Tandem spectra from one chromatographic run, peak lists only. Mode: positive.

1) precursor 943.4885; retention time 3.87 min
mz,intensity
70.0662,100
72.0819,21
84.0457,8
86.0977,17
102.0567,10
127.0885,23
155.0838,63
186.1265,8
197.1310,6
256.1336,9
284.1283,50
369.2178,7
397.2154,12
730.3714,24

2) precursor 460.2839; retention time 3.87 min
mz,intensity
60.0455,8
70.0661,4
72.0818,8
84.0455,15
86.0977,100
87.0566,10
128.1090,7
130.0519,38
147.0786,69
173.1310,56
201.1263,27
260.1638,46
314.2122,12
460.2801,4

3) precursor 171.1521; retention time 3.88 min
mz,intensity
55.0553,29
71.9304,6
72.0455,98
83.0867,26
89.0723,84
89.9412,23
107.9521,10
111.0457,8
111.0821,11
125.9630,6
130.9682,21
148.9793,38
153.0933,5
171.1517,100

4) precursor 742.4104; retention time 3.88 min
mz,intensity
70.0662,100
72.0819,21
86.0978,16
102.0564,10
127.0884,22
155.0838,41
169.1361,8
197.1311,6
256.1321,6
284.1286,30
383.1953,6
397.2137,6
496.2873,11
742.4078,37

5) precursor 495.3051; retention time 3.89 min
mz,intensity
70.0662,10
72.0818,21
84.0821,45
86.0976,18
100.0773,28
112.1139,34
136.0777,12
155.1202,16
211.0784,8
213.0947,8
225.0943,20
253.0892,9
271.1003,10
495.3039,100

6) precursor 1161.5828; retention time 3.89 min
mz,intensity
60.0455,60
70.0662,47
84.0456,29
86.0977,100
102.0565,45
128.1088,15
129.0678,19
157.0631,25
173.1311,75
189.0900,16
199.0745,18
201.1266,16
217.0852,21
230.1166,15

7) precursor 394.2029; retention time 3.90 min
mz,intensity
55.0553,11
72.0819,100
84.0456,33
86.0976,9
102.0565,22
120.0827,90
138.0935,18
156.1042,10
166.0887,77
183.1156,51
201.1264,58
211.1105,15
229.1217,19
241.1230,4

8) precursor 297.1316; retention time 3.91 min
mz,intensity
56.0506,66
61.0118,31
69.9659,3
104.0544,100
105.0711,3
120.0826,22
126.8484,2
166.0882,12
242.2713,2
251.1241,3
297.1299,8

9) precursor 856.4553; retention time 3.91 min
mz,intensity
70.0662,100
72.0819,24
84.0457,7
86.0977,20
102.0565,11
127.0886,25
155.0839,57
186.1261,6
197.1317,6
256.1333,7
284.1281,42
397.2135,11
496.2827,7
643.3383,33

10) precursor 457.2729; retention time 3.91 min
mz,intensity
55.0553,9
70.0662,24
72.0819,94
84.0456,26
86.0977,71
102.0565,21
116.0724,68
129.0678,14
170.1201,8
197.1317,18
215.1422,100
243.1373,52
324.1967,9
342.2076,20

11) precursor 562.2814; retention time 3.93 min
mz,intensity
60.0455,16
84.0457,84
86.0977,94
102.0565,100
146.1198,57
155.0840,49
173.0948,41
173.1312,19
183.0788,23
201.0903,21
233.1525,21
312.1231,14
330.1344,17
399.1571,17

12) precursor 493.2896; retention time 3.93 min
mz,intensity
70.0662,16
84.0821,15
91.0556,15
98.0981,13
100.0772,7
112.1138,10
113.0724,7
119.0509,36
120.0588,33
146.0386,8
155.1201,31
251.0733,17
265.0898,35
493.2880,100

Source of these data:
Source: Mus musculus
Mass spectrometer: Q Exactive
Project: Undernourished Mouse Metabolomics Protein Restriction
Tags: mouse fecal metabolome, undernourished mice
